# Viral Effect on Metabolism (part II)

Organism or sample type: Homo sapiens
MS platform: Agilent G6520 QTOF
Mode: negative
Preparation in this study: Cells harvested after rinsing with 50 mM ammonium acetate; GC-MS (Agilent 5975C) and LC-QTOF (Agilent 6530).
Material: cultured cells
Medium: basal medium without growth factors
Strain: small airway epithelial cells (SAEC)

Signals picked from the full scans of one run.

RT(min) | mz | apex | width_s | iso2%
0.17 | 265.148 | 1.1e5 | 6 | 5
0.17 | 293.179 | 3.4e4 | 6 | -
0.17 | 221.028 | 1.9e4 | 6 | -
0.17 | 235.044 | 1.2e4 | 6 | -
0.17 | 311.169 | 5.5e3 | 7 | -
0.17 | 207.012 | 3.9e3 | 6 | -
0.17 | 121.029 | 2.8e3 | 29 | -
0.17 | 269.247 | 2.6e3 | 69 | -
0.42 | 249.028 | 8.5e3 | 43 | -
0.50 | 330.985 | 2.6e3 | 89 | -
0.60 | 230.991 | 3.8e3 | 58 | -
0.65 | 221.030 | 3.7e3 | 80 | -
0.80 | 235.044 | 2.7e3 | 65 | -
0.90 | 280.986 | 2.7e3 | 72 | -
1.15 | 249.027 | 9.1e3 | 33 | -
1.40 | 180.992 | 2.9e3 | 71 | -
1.59 | 230.991 | 3.1e3 | 25 | -
1.64 | 396.347 | 5.3e3 | 8 | -
1.65 | 336.327 | 2.4e4 | 7 | -
1.65 | 242.176 | 7.8e3 | 7 | -
1.65 | 366.337 | 4.0e3 | 6 | -
1.67 | 426.357 | 9.3e3 | 6 | -
1.74 | 607.384 | 2.2e4 | 8 | -
1.74 | 755.458 | 8.6e3 | 6 | -
1.74 | 448.265 | 8.2e3 | 7 | -
1.74 | 475.303 | 7.4e3 | 10 | -
1.74 | 609.363 | 5.4e3 | 7 | -
1.74 | 781.471 | 4.5e3 | 7 | -
1.74 | 564.343 | 4.5e3 | 9 | -
1.74 | 773.467 | 4.5e3 | 6 | -
1.74 | 633.395 | 3.9e3 | 5 | -
1.74 | 590.354 | 3.6e3 | 7 | -
1.74 | 623.373 | 3.3e3 | 6 | -
1.74 | 565.336 | 2.9e3 | 5 | -
1.74 | 783.445 | 2.9e3 | 5 | -
1.74 | 621.354 | 2.8e3 | 18 | -
1.74 | 757.435 | 2.8e3 | 8 | -
1.74 | 775.439 | 2.7e3 | 11 | 56
1.74 | 521.302 | 2.6e3 | 9 | -
1.74 | 799.483 | 2.5e3 | 6 | -
